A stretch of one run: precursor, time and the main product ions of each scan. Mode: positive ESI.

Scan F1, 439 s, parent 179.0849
- 88.9692  32
- 89.0598  47
- 91.0545  38
- 105.0701  71
- 109.0647  49
- 117.0908  39
- 119.0860  55
- 120.0819  38
- 121.1017  31
- 123.0808  43
- 133.0650  74
- 133.1017  75
- 137.0709  36
- 137.0959  48
- 139.1841  37
- 151.0747  43
- 151.1110  32
- 161.0958  57
- 174.9411  39
- 179.0850  999

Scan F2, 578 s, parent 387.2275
- 268.0969  999
- 286.1074  634
- 314.1387  155

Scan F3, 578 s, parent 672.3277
- 268.0969  999
- 286.1075  768
- 314.1388  567

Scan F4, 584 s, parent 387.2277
- 268.0970  999
- 286.1076  687
- 314.1389  148

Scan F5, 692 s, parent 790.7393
- 182.1541  611
- 200.1646  999
- 446.3989  153
- 464.4107  108

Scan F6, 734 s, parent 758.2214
- 91.0574  361
- 149.0450  222
- 167.0555  339
- 221.0846  104
- 225.0430  208
- 227.0222  39
- 239.0950  242
- 281.0511  145
- 283.0310  61
- 285.0096  92
- 299.0619  999
- 324.9864  32
- 341.0169  41
- 342.9983  36
- 344.9767  160
- 355.0698  118
- 359.0287  370
- 415.0367  120
- 429.0888  87
- 503.1091  51

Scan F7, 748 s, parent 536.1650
- 91.0574  137
- 149.0450  190
- 167.0555  268
- 221.0846  34
- 223.0637  41
- 225.0431  42
- 239.0950  85
- 281.0511  138
- 283.0308  59
- 299.0619  999
- 344.9766  166
- 359.0288  86
- 415.0369  126
- 503.1072  40

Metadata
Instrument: Q Exactive
Study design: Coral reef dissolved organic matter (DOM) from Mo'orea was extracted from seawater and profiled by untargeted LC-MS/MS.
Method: Q Exactive LC-MS/MS, PPL extract
Run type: pooled QC
Dataset: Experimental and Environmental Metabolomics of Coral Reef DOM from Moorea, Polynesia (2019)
